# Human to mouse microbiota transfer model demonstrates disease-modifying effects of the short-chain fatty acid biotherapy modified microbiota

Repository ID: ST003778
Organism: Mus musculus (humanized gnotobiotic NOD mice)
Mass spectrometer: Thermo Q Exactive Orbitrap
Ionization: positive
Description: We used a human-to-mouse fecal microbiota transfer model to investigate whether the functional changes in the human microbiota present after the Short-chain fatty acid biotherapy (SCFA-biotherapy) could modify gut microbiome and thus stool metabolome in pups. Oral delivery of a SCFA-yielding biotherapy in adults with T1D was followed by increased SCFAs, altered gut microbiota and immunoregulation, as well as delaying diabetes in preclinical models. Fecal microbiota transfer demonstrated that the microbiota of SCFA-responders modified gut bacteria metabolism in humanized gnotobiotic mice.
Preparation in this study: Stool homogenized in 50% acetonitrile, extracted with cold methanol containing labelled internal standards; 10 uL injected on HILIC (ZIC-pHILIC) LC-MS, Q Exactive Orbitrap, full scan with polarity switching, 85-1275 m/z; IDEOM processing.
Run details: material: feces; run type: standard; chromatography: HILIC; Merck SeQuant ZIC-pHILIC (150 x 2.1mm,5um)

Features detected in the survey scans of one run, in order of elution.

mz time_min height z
203.1821 20.95 1.7e5 -
120.0658 20.97 9.8e4 -
212.0562 21.00 1.4e5 -
340.1803 21.00 1.3e5 -
470.7812 21.02 1.4e5 -
362.2417 21.08 1.9e5 2
100.1120 21.08 1.8e5 -
103.1231 21.08 1.3e5 -
453.2782 21.10 9.3e4 -
576.7460 21.18 1.1e5 -
396.8663 21.18 9.0e4 -
340.3388 21.21 1.1e5 -
212.0621 21.24 1.3e5 -
339.8702 21.29 1.3e5 -
163.1081 21.31 4.2e5 -
145.0975 21.31 1.4e5 -
212.0788 21.34 1.6e5 -
212.1124 21.37 1.6e5 -
304.9376 21.45 2.5e5 -
136.9501 21.47 3.5e5 -
116.1072 21.47 1.3e5 -
123.0405 21.50 5.4e5 -
303.9031 21.50 1.8e5 -
212.0789 21.50 1.5e5 -
212.0566 21.53 1.4e5 -
340.3270 21.53 9.2e4 -
212.1346 21.55 1.7e5 -
212.0627 21.55 1.4e5 -
340.3391 21.55 1.2e5 -
340.1926 21.55 1.1e5 -
89.0710 21.58 6.3e5 -
89.1075 21.60 5.0e5 -
263.9110 21.60 1.8e5 -
157.0288 21.61 2.4e5 -
142.1171 21.61 1.4e5 -
141.0511 21.61 1.3e5 -
140.0215 21.63 1.6e5 -
171.9598 21.63 1.6e5 -
160.1812 21.63 9.2e4 -
89.0711 21.64 6.6e5 -
100.1120 21.64 1.8e5 -
137.9841 21.66 6.1e5 -
212.1123 21.69 1.9e5 -
340.2942 21.69 9.9e4 -
89.0711 21.77 5.6e5 -
178.9035 21.87 1.9e5 -
89.0710 21.98 5.1e5 -
133.0974 22.06 2.6e5 -
88.0756 22.08 1.3e5 -
212.0613 22.11 1.5e5 -
212.0581 22.19 1.6e5 -
212.1288 22.23 1.4e5 -
198.9063 22.28 9.0e4 -
100.1119 22.36 1.4e5 -
142.9483 22.52 1.3e5 -
102.0340 22.57 1.2e5 -
89.0710 22.58 3.6e5 -
212.1349 22.60 1.2e5 -
212.1122 22.68 1.7e5 -
212.1232 22.70 1.6e5 -
164.9304 22.73 1.0e5 -
89.0711 22.75 3.6e5 -
88.0756 22.75 1.1e5 -
212.1288 22.93 2.2e5 -
212.1124 22.93 1.8e5 -
89.0711 22.98 3.6e5 -
122.5474 22.98 9.7e4 -
135.0681 23.01 9.6e4 -
169.1056 23.04 2.3e5 -
260.8805 23.04 8.9e4 -
212.1346 23.08 1.1e5 -
212.0617 23.16 1.9e5 -
88.0755 23.17 1.2e5 -
100.1121 23.17 1.1e5 -
212.1124 23.26 1.8e5 -
88.0755 23.34 1.4e5 -
212.0617 23.43 2.1e5 -
212.1232 23.45 1.8e5 -
212.1291 23.52 3.2e5 -
175.1195 23.53 2.5e5 -
212.0571 23.55 2.7e5 -
212.1388 23.55 9.7e4 -
212.0520 23.60 9.2e4 -
212.0679 23.62 2.7e5 -
212.0114 23.63 9.2e4 -
212.0620 23.68 2.6e5 -
212.1343 23.68 2.0e5 -
212.1290 23.76 3.8e5 -
212.1722 23.94 9.0e4 -
88.0756 24.04 1.5e5 -
212.0108 24.09 9.7e4 -
212.1346 24.11 2.8e5 -
88.0755 24.30 1.5e5 -
212.0161 24.33 1.3e5 -
212.1809 24.45 9.5e4 -
212.1122 24.47 3.5e5 -
212.0553 24.48 2.7e5 -
212.0511 24.59 9.5e4 -
212.1292 24.64 3.6e5 -
212.0568 24.71 3.4e5 -
